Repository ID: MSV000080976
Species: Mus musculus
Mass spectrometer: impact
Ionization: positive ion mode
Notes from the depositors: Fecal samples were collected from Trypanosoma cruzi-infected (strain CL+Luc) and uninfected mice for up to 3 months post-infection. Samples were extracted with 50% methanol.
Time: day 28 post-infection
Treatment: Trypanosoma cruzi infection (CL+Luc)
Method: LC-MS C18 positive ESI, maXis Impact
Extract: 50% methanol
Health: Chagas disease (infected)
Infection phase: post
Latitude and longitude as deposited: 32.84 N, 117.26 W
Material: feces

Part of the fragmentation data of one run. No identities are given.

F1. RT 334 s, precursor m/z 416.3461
strong (>30%): 85.035 416.340
medium (5-30%): 105.076 109.108 133.106 135.123 144.108 159.125 213.169 216.110 255.216 339.256 397.316 398.314

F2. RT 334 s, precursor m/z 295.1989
strong (>30%): 123.049
medium (5-30%): 124.053 137.065 149.066 163.080 174.097 203.117 277.185
weak (<5%): 135.123 153.072 154.080 249.191

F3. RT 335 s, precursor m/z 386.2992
strong (>30%): 95.091 109.107 386.294
medium (5-30%): 81.076 83.092 85.035 96.095 97.108 110.111 123.122 144.108 165.169 183.180 327.219

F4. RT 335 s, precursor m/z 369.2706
strong (>30%): 254.207 355.269
medium (5-30%): 119.091 131.092 145.105 147.123 157.108 159.122 171.121 185.138 199.154 213.167 227.185 245.159

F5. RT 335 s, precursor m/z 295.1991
strong (>30%): 123.050
medium (5-30%): 95.092 124.053 134.066 137.065 145.073 149.063 151.115 154.081 160.063 163.079 174.097 203.117 277.185

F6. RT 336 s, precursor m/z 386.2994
strong (>30%): 95.092 109.107 183.179
medium (5-30%): 81.076 85.036 123.122 144.108 145.105 165.170 183.122 229.113 230.120 311.205 369.247

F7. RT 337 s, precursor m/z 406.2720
strong (>30%): 126.028
medium (5-30%): 95.092 108.016 109.107 121.106 133.108 228.051
weak (<5%): 107.090 119.091 127.032 135.122 147.123 149.101 161.138

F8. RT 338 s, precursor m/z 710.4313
strong (>30%): 100.118 187.113 199.149 227.144 326.211 710.440
medium (5-30%): 118.073 337.192 360.198 367.246 409.248 450.274 468.284 522.333

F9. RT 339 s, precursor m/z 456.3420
strong (>30%): 85.035 121.107 135.123 144.107 277.220 379.252
medium (5-30%): 133.107 147.122 149.102 149.138 161.138 259.209 278.223 361.241

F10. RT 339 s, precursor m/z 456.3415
strong (>30%): 85.035 456.335
medium (5-30%): 121.107 135.122 144.107 147.123 149.102 259.210 277.220 278.224 361.240 379.252
weak (<5%): 95.092 149.138

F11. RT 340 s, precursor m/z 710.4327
strong (>30%): 100.119 187.112 199.149 227.145 263.240 281.252 326.211 357.283 468.287 710.440
medium (5-30%): 282.257 299.260 409.248 637.418

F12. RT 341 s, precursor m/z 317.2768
strong (>30%): 81.077 93.076 95.091 97.107 107.091 109.107 121.106 123.122 133.106 135.122 147.123 149.137 245.231 263.242

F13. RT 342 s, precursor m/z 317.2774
strong (>30%): 81.077 83.092 95.092 97.107 107.091 109.107 121.106 123.123 133.106 135.121 147.122 149.138 161.137 263.242

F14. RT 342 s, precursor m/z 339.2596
strong (>30%): 228.052
medium (5-30%): 135.125 145.106 149.102

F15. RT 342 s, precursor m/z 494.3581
strong (>30%): 85.035 123.050 149.101 333.247
medium (5-30%): 109.107 144.107 189.133 301.156 305.250 306.252 334.251 435.278 491.342 492.338

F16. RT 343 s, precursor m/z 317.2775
strong (>30%): 81.076 83.093 93.076 95.092 97.107 107.091 109.107 121.107 123.122 133.106 135.123 147.122 149.138
medium (5-30%): 163.155

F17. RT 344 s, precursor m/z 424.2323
strong (>30%): 120.086 148.081 186.133 231.154 277.160 333.199
medium (5-30%): 84.087 103.059 130.070 166.092 222.132 232.158 278.162 379.204

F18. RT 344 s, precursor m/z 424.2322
strong (>30%): 120.086 148.081 186.133 231.154
medium (5-30%): 84.087 121.089 130.071 166.091 222.132 232.157 268.138 277.159 333.199 379.204

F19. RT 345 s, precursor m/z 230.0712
strong (>30%): 158.065 169.057 202.037 230.069
medium (5-30%): 115.060 130.035 140.055 156.086 170.064 174.042 184.080 197.087 202.072 203.040

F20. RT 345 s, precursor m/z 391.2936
strong (>30%): 145.106 147.122 159.122 161.138 215.183 309.262 327.272 337.258 355.266 356.271 373.276
medium (5-30%): 133.108 199.153 213.168

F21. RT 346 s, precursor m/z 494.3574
strong (>30%): 85.035 123.050 333.246
medium (5-30%): 124.053 137.065 144.107 163.081 305.252 306.256 334.249 435.278 436.281
weak (<5%): 149.064 351.255

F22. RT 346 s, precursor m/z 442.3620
strong (>30%): 85.035 442.356
medium (5-30%): 144.107
weak (<5%): 83.092 95.091 97.107 109.107 121.107 133.106 135.123 161.137 245.231 263.240 365.273

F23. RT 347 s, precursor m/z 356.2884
strong (>30%): 85.035 356.284
medium (5-30%): 105.077 107.090 121.108 131.090 133.105 135.121 144.107 147.123 149.137 159.123 297.211 337.208

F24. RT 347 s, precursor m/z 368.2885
strong (>30%): 85.035 368.283
medium (5-30%): 81.076 95.090 107.091 109.107 119.091 123.121 133.107 144.106 145.107 147.121 173.135 189.170

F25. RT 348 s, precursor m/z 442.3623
strong (>30%): 85.035
medium (5-30%): 83.092 95.092 97.107 109.107 144.107
weak (<5%): 81.076 86.038 121.106 123.122 133.106 147.122 263.241 365.271

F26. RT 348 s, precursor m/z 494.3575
strong (>30%): 85.035 123.049 333.246
medium (5-30%): 144.108 163.080 165.096 305.251 306.256 334.250 435.278 436.279
weak (<5%): 109.106 124.052 149.101

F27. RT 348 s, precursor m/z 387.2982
strong (>30%): 159.123 369.282
medium (5-30%): 133.106 135.122 145.106 147.123 161.137 173.137 199.152 213.167 227.184 254.204 255.213 370.284

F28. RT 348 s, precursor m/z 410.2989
strong (>30%): 109.107 119.091 133.106 147.122 163.154 189.168
medium (5-30%): 95.091 105.077 107.090 121.107 144.103 145.106 159.121 161.135

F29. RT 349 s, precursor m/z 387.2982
strong (>30%): 119.092 133.106 135.122 147.122 159.122 161.138 213.170 369.281
medium (5-30%): 107.092 121.106 145.107 149.139 173.138 199.151

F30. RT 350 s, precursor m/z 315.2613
strong (>30%): 81.076 93.076 95.092 107.092 109.107 121.107 123.123 135.122
medium (5-30%): 119.091 133.107 147.122 161.138 261.226 279.237

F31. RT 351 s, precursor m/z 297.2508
strong (>30%): 81.076 93.077 95.092 107.091 109.107 121.107 135.123
medium (5-30%): 79.061 91.061 133.106 147.122 161.137 261.225 279.237

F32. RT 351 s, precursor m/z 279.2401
strong (>30%): 81.077 93.076 95.092 107.091 109.107 121.107 135.123
medium (5-30%): 91.060 105.076 119.091 131.091 133.107 145.107 149.137

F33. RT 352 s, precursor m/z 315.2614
strong (>30%): 81.077 93.076 95.091 107.091 109.107 121.107 135.122
medium (5-30%): 79.061 119.091 123.122 133.107 147.122 161.138 261.225

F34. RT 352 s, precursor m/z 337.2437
strong (>30%): 335.223
medium (5-30%): 109.108 119.090 121.107 149.141 247.087

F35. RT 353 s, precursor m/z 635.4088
strong (>30%): 563.378 564.382
medium (5-30%): 565.386
weak (<5%): 337.240

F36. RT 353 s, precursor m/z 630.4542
strong (>30%): 131.076 563.379
medium (5-30%): 103.081 117.098 132.079 175.138 189.117 279.237
weak (<5%): 247.158

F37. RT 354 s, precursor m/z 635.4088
strong (>30%): 635.400
medium (5-30%): 563.378 564.382
weak (<5%): 565.386

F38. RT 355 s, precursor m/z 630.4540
strong (>30%): 131.076 563.380
medium (5-30%): 103.081 117.095 132.080 175.138 189.117 247.158
weak (<5%): 233.177 305.201

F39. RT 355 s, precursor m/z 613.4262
strong (>30%): 131.076
medium (5-30%): 103.081 117.098 132.078 175.138 189.117
weak (<5%): 85.071 611.311 613.432

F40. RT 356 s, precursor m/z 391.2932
strong (>30%): 145.107 309.261 355.267
medium (5-30%): 147.122 149.138 159.122 161.137 199.153 201.168 213.168 215.184 310.265 337.255 356.269

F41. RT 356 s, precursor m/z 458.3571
strong (>30%): 85.035 149.102 315.258 353.271 414.273
medium (5-30%): 95.093 109.107 121.106 135.123 144.107 147.121 189.133 251.242 381.268

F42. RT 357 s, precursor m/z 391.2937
strong (>30%): 145.107 309.262 355.266
medium (5-30%): 147.122 149.138 159.122 161.138 199.153 201.168 213.169 215.184 310.265 337.256 356.270

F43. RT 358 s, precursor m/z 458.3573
strong (>30%): 85.034 458.351
medium (5-30%): 93.077 95.092 121.106 130.056 135.122 145.108 147.121 149.100 161.138 203.184 315.258 353.271

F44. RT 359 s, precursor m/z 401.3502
strong (>30%): 95.092 107.092 109.108 121.106 127.117 133.108 135.122 147.123 149.138 159.122 161.138 175.154 201.169 383.334

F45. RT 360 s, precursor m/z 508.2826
strong (>30%): 151.081
medium (5-30%): 126.028 135.122 152.085 177.134 191.112 205.127 222.083 234.083 347.259 358.206
weak (<5%): 121.107 147.123 149.101

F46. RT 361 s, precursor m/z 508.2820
strong (>30%): 151.080
medium (5-30%): 126.027 135.122 152.083 191.111 205.126 222.084 234.082 358.204 508.277
weak (<5%): 123.086 147.123 149.101 149.137

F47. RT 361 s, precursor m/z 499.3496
strong (>30%): 165.096 367.219 497.326
medium (5-30%): 109.108 126.028 159.120 188.074 353.200 368.221 377.206 385.227 386.234 409.346 413.272

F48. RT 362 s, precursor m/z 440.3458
strong (>30%): 437.196 438.199
medium (5-30%): 85.035 123.124 133.108 147.121 149.101 151.081 189.131 191.111 440.339
weak (<5%): 107.093 121.108 144.107

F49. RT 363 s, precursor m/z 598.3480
strong (>30%): 162.060 190.055 208.065 355.267
medium (5-30%): 146.065 163.064 191.059 209.068 337.258 356.269 462.269
weak (<5%): 245.161 297.128 311.143

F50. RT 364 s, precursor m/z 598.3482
strong (>30%): 162.060 190.055 208.065 355.266
medium (5-30%): 146.065 163.063 191.058 209.068 337.256 356.270
weak (<5%): 245.157 297.127 311.142 462.270

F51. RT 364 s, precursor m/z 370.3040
strong (>30%): 85.034 370.300
medium (5-30%): 95.091 107.092 121.108 123.123 133.109 144.107 149.138 213.168 268.270 311.225 350.313 355.266

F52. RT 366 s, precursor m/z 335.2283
strong (>30%): 151.081
medium (5-30%): 123.087 152.084 177.096 191.111
weak (<5%): 107.090 109.105 135.085 137.065

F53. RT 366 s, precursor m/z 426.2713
strong (>30%): 285.247
medium (5-30%): 105.076 107.093 119.092 133.106 135.086 149.102 159.123 161.136 175.117 189.132 191.112 254.252 286.250

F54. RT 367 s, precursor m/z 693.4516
strong (>30%): 693.441
medium (5-30%): 621.420
weak (<5%): 131.076 622.423 623.424

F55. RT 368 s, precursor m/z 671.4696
strong (>30%): 131.076
medium (5-30%): 103.080 117.097 132.079 175.138 189.116

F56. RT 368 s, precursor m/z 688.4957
strong (>30%): 131.076
medium (5-30%): 103.082 117.097 132.079 175.137 189.117 247.158 621.418
weak (<5%): 305.202 688.487

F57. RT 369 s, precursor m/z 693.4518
strong (>30%): 621.420 622.423
medium (5-30%): 131.076 623.429

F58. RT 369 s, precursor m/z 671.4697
strong (>30%): 131.076 669.492
medium (5-30%): 103.081 117.097 132.080 175.138 189.117

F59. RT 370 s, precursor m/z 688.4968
strong (>30%): 131.076
medium (5-30%): 103.081 117.097 132.079 175.137 189.118 247.158 357.284 621.418 685.460
weak (<5%): 233.180 277.220 305.202

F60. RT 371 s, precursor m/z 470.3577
strong (>30%): 85.035 121.107 144.107 277.220 379.253
medium (5-30%): 95.092 135.122 147.121 149.138 161.139 175.151 259.210 278.224 361.243

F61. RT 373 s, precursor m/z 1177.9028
strong (>30%): 357.283
medium (5-30%): 339.272 358.286 375.293 785.594 786.596
weak (<5%): 359.289 376.296

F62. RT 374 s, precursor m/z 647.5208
strong (>30%): 279.236 297.247
medium (5-30%): 109.107 243.214 261.226 280.240 298.250
weak (<5%): 95.091 123.123 137.138 147.123 161.138 223.174 262.228

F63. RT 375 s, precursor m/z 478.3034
strong (>30%): 306.283
medium (5-30%): 149.101 189.133 307.286
weak (<5%): 175.116

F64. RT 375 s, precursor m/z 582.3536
strong (>30%): 146.065 174.060 192.070 355.267
medium (5-30%): 147.069 175.063 193.074 245.157 356.269
weak (<5%): 337.255

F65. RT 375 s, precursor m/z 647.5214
strong (>30%): 279.236
medium (5-30%): 95.092 109.107 123.123 243.215 261.225 280.239 297.246 298.249
weak (<5%): 81.076 137.137 161.138 209.158 262.229

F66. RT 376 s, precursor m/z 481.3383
strong (>30%): 306.283 307.287
medium (5-30%): 149.102 184.078 397.272
weak (<5%): 189.129 308.292 337.276 479.282

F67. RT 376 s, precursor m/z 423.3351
strong (>30%): 149.102
medium (5-30%): 107.092 123.050 137.064 149.137 150.106 189.132 203.146
weak (<5%): 93.076 105.076 121.108 145.106 159.122 163.082

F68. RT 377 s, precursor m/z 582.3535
strong (>30%): 146.065 174.060 192.070 355.267
medium (5-30%): 147.068 175.062 193.074 356.270
weak (<5%): 245.158 247.173 337.258

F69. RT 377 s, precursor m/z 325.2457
strong (>30%): 153.096 279.236 307.230
medium (5-30%): 107.092 111.123 139.116 155.112 195.142 196.150 209.159 223.174 251.242 280.240 308.232

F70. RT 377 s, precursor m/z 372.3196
strong (>30%): 85.035 133.107 135.122 149.139 161.138 357.280
medium (5-30%): 121.107 149.101 159.123 163.152 175.153 215.182 247.173 355.269

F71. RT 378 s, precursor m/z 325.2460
strong (>30%): 153.096 195.143 279.237 307.232
medium (5-30%): 69.077 95.092 107.092 109.107 121.106 155.111 223.173 251.239 280.238 308.236

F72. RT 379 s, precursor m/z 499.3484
strong (>30%): 497.315 499.341
medium (5-30%): 461.291 497.809
weak (<5%): 123.050 126.028 131.077 159.124 333.243 461.798 479.315 496.315

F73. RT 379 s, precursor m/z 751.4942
strong (>30%): 679.463 680.464
medium (5-30%): 131.076 132.079 681.470

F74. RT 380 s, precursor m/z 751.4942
strong (>30%): 679.462
medium (5-30%): 131.076 680.464 681.467

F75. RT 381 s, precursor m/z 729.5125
strong (>30%): 131.076
medium (5-30%): 103.081 117.097 132.080 189.118
weak (<5%): 175.139 233.180 339.253

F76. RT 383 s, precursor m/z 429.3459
strong (>30%): 255.213 411.329 412.332
medium (5-30%): 95.092 107.090 133.107 135.122 145.106 147.121 159.124 161.136 173.138 199.153 201.169

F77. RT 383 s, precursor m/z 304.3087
strong (>30%): 91.061 212.242
medium (5-30%): 92.065 213.246 284.301
weak (<5%): 81.076 105.076 107.091 254.291

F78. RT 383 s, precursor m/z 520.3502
strong (>30%): 184.078
medium (5-30%): 86.103 104.113 125.005 185.081
weak (<5%): 337.278 502.332

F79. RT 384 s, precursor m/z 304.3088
strong (>30%): 91.061 212.242 304.305
medium (5-30%): 107.092 121.108 124.131 135.122 180.108 213.247 254.290 284.293
weak (<5%): 93.075 119.089

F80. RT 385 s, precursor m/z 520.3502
strong (>30%): 184.078
medium (5-30%): 86.103 104.113 125.005 185.081
weak (<5%): 258.113 337.277 502.331

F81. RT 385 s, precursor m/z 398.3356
strong (>30%): 85.035 398.332
medium (5-30%): 119.091 121.107 131.091 133.107 135.121 144.107 151.079 159.120 161.137 199.155 339.255 379.315

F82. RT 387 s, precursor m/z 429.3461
strong (>30%): 145.107 147.122 411.329
medium (5-30%): 107.093 109.106 133.108 135.122 151.081 159.122 255.215 303.239 317.251 412.330 427.246

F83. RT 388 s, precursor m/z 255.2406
strong (>30%): 253.220
medium (5-30%): 69.075 79.060 81.077 83.090 93.076 95.091 97.070 107.091 121.108 125.100 135.123 149.139 163.154

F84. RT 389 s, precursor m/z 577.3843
strong (>30%): 141.023 383.334 384.338 401.345
medium (5-30%): 97.071 109.070 147.122 159.035 253.199 257.194 258.199 271.210 365.324 402.347

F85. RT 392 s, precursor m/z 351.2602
strong (>30%): 123.049
medium (5-30%): 124.053 137.065 305.250 333.246
weak (<5%): 149.065 163.082 349.237

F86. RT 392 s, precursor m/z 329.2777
strong (>30%): 81.076 93.075 95.092 107.091 109.107 121.107 133.107 135.123 261.226
medium (5-30%): 123.122 131.091 147.122 161.138 279.237

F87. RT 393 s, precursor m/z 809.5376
strong (>30%): 131.075 483.309 737.505 738.506
medium (5-30%): 132.080 351.255

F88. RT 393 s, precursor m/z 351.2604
strong (>30%): 123.050
medium (5-30%): 124.053 137.065 305.249 333.247
weak (<5%): 149.065 163.081

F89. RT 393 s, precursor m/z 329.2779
strong (>30%): 81.077 93.076 95.092 107.092 109.107 121.107 135.123 147.122
medium (5-30%): 119.090 123.122 133.106 145.106 155.111 279.235

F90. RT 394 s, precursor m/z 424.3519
strong (>30%): 85.034 424.346
medium (5-30%): 81.078 95.091 109.108 144.107 147.122 149.102 151.080
weak (<5%): 119.093 133.107 135.123 149.139 175.154

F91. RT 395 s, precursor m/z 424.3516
strong (>30%): 85.035 149.101 424.347
medium (5-30%): 95.091 109.107 133.107 144.107 151.081 165.094 189.132 191.111 201.132 335.193 353.198
